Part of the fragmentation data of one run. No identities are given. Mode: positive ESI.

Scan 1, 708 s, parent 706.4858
strong (>30%): 706.4855 365.1360
medium (5-30%): 366.1398 438.2891 447.2918 409.2657 679.4579 496.3280 467.3064 621.4166 380.2463 563.3766 389.2535 505.3326 525.3510
weak (<5%): 117.0909 438.7895 175.1333 351.2268 467.8124 496.8311 313.2004

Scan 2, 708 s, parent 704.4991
strong (>30%): 365.1360
medium (5-30%): 447.2917 438.2860 409.2685 117.0912 505.3341 679.4599 496.3312 366.1400 389.2520 467.3084 380.2468 621.4199 175.1336 563.3782 438.7895 525.3482 115.0755 467.8126 525.8525 157.1238 233.1747

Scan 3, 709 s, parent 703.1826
strong (>30%): 365.1366
medium (5-30%): 409.2676 447.2939 438.2884 505.3348 679.4579 467.3092 621.4180 563.3727 175.1326 389.2503 496.3303 525.3547 380.2453 438.7908 117.0906 233.1757 115.0751 409.7673 583.3914 467.8141 680.4630

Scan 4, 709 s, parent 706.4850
strong (>30%): 706.4860 365.1359
medium (5-30%): 366.1387 447.2921 438.2897 679.4594 467.3103 505.3356 389.2517 409.2645 621.4179 117.0909 563.3759 380.2474
weak (<5%): 496.3304 525.3527 175.1334 351.2256 496.8328 525.8528 438.7910 467.8105

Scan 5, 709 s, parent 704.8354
strong (>30%): 365.1368
medium (5-30%): 438.2883 505.3310 621.4216 389.2513 447.2920 679.4617 467.3101 409.2684 563.3746 366.1391 117.0912 525.3508 496.3301 186.1242 467.8136 554.3746 175.1326 438.7899 409.7703 380.2453 351.2255

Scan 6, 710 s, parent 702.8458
strong (>30%): 365.1350 447.2940 467.3083 438.2867 679.4619 505.3366 563.3786 496.3320 380.2471 621.4172 389.2522 409.2686 117.0910
medium (5-30%): 525.3511 438.7921 467.8124 175.1331 496.8323 233.1752 313.2007 554.3702 186.1231

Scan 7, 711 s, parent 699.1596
strong (>30%): 447.2946 696.4738 438.2901 696.1368 563.3773 679.4627 467.3104 389.2510 505.3359 117.0912 621.4152 696.8051 409.2681 380.2486 496.3294 175.1335 99.0804 525.3539 409.7703 157.1222
medium (5-30%): 438.7909 87.0439

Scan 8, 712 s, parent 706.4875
strong (>30%): 706.4872
medium (5-30%): 365.1365 447.2936 409.2690 467.3114 438.2885 621.4193 679.4633 505.3356 496.3314
weak (<5%): 389.2523 563.3784 380.2464 117.0914 438.7920 525.3517 366.1395 175.1339 496.8350 554.3740 467.8147 313.2009

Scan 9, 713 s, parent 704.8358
strong (>30%): 365.1370 447.2932 679.4627 438.2896 496.3310 505.3361 409.2687 389.2528 563.3785 467.3100 621.4183
medium (5-30%): 380.2473 117.0914 525.3534 175.1334 438.7923 467.8137 409.7716 496.8339 525.8544 366.1418 233.1750

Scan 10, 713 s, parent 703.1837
strong (>30%): 365.1364 438.2892 447.2940 505.3357 409.2686 679.4604 467.3108 496.3298 621.4202 389.2521 380.2472 563.3769 525.3502 467.8125 117.0915 175.1330 438.7900 496.8336 554.3728 186.1244 409.7709 313.1978

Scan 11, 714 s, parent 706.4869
strong (>30%): 706.4869
medium (5-30%): 365.1368 438.2893 447.2938 409.2686 679.4626 467.3096 505.3360 389.2518 496.3311
weak (<5%): 621.4196 563.3771 380.2471 525.3528 117.0913 496.8306 175.1333 554.3727 438.7887 351.2271 467.8136 680.4653

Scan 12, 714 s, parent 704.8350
strong (>30%): 365.1366 447.2934 438.2898 467.3103 409.2678 679.4608 621.4198 505.3360 389.2520 563.3776 380.2465 496.3327 117.0913 525.3516
medium (5-30%): 467.8119 175.1338 496.8331 186.1248 438.7904 554.3746 680.4678 371.2430

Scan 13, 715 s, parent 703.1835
strong (>30%): 447.2925 467.3090 679.4618 409.2678 438.2890 365.1368 389.2520 505.3351 621.4175 496.3317 117.0914 563.3765 380.2470 525.3516 438.7910 175.1331 496.8341 467.8107 233.1758 554.3721 186.1247 680.4620

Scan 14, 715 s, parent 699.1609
strong (>30%): 447.2918 438.2892 505.3346 467.3091 117.0914 389.2526 409.2679 679.4623 496.3305 563.3784 621.4222 175.1327 380.2467 186.1235 438.7908 233.1771 525.3520 467.8113 554.3738
medium (5-30%): 351.2268 157.1222 409.7713

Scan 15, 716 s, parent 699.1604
strong (>30%): 438.2894 447.2954 117.0914 505.3354 467.3103 409.2677 389.2520 563.3782 621.4209 496.3308 679.4638 380.2467 175.1330 467.8111 496.8337 351.2260 525.3518 313.2004 233.1761 157.1219 99.0796 371.2381

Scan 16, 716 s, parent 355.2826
strong (>30%): 355.2834
medium (5-30%): 105.0337 115.9630
weak (<5%): 103.0740

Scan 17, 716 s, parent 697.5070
strong (>30%): 438.2904 467.3093 447.2945 389.2510 505.3356 117.0915 409.2679 380.2488 496.3311 438.7934 175.1340 679.4619 525.3491 563.3773 554.3746 409.7716 157.1232 467.8095 496.8339 621.4174 371.2430 351.2266

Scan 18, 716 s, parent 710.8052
strong (>30%): 707.1567 707.4909 365.1367
medium (5-30%): 707.8251 706.8190 366.1397 706.4848
weak (<5%): 708.1552 710.8088 367.1451 679.4675 708.4935 447.2943 117.0911 621.4192 505.3309 203.0919 307.1086 232.1149 680.4644 247.0508 563.3773

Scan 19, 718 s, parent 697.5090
strong (>30%): 447.2934 409.2674 467.3111 117.0919 438.2897 505.3343 496.3335 389.2526 380.2479 563.3781 175.1328 438.7927 621.4197 525.3531 679.4604 467.8104 186.1241 409.7706 351.2249 313.1989 380.7522 233.1764

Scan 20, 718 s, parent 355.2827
strong (>30%): 355.2832
medium (5-30%): 115.9662 105.0359 149.0617 353.1975 133.9753

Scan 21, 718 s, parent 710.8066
strong (>30%): 707.1550 707.4896 365.1371
medium (5-30%): 707.8269 706.8208 366.1405 708.1555
weak (<5%): 710.8121 706.4816 679.4617 621.4191 563.3779 367.1422 389.2535 505.3345 708.4904 307.1033 655.3568 447.2981 539.2728 261.1368 174.0729

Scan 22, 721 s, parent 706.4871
strong (>30%): 706.4864
medium (5-30%): 365.1364 447.2939 679.4614 438.2896 467.3095
weak (<5%): 409.2678 496.3304 505.3344 621.4185 389.2515 563.3785 525.3521 380.2472 117.0910 467.8120 496.8325 438.7918 554.3746 175.1334 313.1984 409.7691

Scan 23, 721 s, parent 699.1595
strong (>30%): 409.2689 467.3095 447.2937 438.2881 389.2518 505.3351 496.3298 117.0917 175.1333 563.3770 380.2471 679.4611 525.3499 621.4193 496.8329 438.7908 467.8114 351.2243 157.1050 371.2409 554.3742 409.7707

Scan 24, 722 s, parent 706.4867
strong (>30%): 706.4863
medium (5-30%): 365.1371 679.4612 438.2891 467.3099
weak (<5%): 447.2932 409.2682 496.3312 505.3341 389.2523 563.3770 621.4192 380.2461 525.3509 117.0916 467.8113 496.8319 438.7896 554.3727 680.4664 175.1330 409.7693

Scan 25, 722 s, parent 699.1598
strong (>30%): 438.2893 467.3101 447.2944 409.2683 117.0910 496.3316 389.2512 505.3357 563.3780 175.1328 525.3527 621.4189 380.2479 679.4611 233.1746 467.8112 186.1249 554.3732 438.7896 351.2262 496.8326 313.1996

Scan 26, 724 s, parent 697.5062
strong (>30%): 438.2891 467.3106 447.2917 409.2682 389.2521 496.3308 117.0908 505.3339 380.2470 525.3528 175.1332 186.1244 467.8131 679.4584 563.3748 554.3741 621.4194 438.7901 409.7695 496.8343 351.2257 233.1750

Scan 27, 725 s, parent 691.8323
strong (>30%): 117.0909 108.0863 175.1335 157.1227 447.2907 505.3348 137.1079 166.1285 563.3786 87.0441 115.0759 621.4157 389.2518
medium (5-30%): 233.1760 679.4579 99.0812 186.1246 195.1481 313.2004 331.2101 506.3358 680.4658

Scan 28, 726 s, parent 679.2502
strong (>30%): 365.1375 337.1054
medium (5-30%): 366.1399 338.1087
weak (<5%): 367.1443 339.1090

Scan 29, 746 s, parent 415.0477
strong (>30%): 149.0602 105.0339
medium (5-30%): 283.0279 239.0015 150.9853 212.9839 195.0111 150.0644 265.0164 168.9950
weak (<5%): 230.9947 220.9929 238.9719 194.9764 106.0387 257.0099 151.9902 371.0460 240.0013 176.9964 215.0216 266.9925

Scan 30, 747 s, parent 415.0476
strong (>30%): 149.0598 105.0345
medium (5-30%): 283.0268 239.0009 212.9846 150.0640 150.9848 195.0092 230.9938 168.9960 284.0274
weak (<5%): 237.0058 220.9879 265.0163 415.0448 106.0381 215.0198 343.0284 194.9747 149.0315 240.0011 257.0150

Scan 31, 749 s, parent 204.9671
strong (>30%): 105.0345 150.9842 168.9956
medium (5-30%): 77.0397 95.0510 131.9755 197.0109 108.9569 148.9897 160.9803 116.9666 132.9621 84.9622 151.9865 179.0028 133.9659 167.0007
weak (<5%): 195.0083 169.9968 102.9696

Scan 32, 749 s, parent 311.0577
strong (>30%): 149.0598 105.0335 150.9845
medium (5-30%): 168.9936 238.9993 212.9850 283.0262 192.9108 230.9944 174.8999 220.9899 210.9209
weak (<5%): 106.0374 195.0090 84.9613 194.9745 77.0387 248.8957 95.0492 151.9852 215.0236 148.9888

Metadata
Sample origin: Homo sapiens
MS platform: maXis
Preparation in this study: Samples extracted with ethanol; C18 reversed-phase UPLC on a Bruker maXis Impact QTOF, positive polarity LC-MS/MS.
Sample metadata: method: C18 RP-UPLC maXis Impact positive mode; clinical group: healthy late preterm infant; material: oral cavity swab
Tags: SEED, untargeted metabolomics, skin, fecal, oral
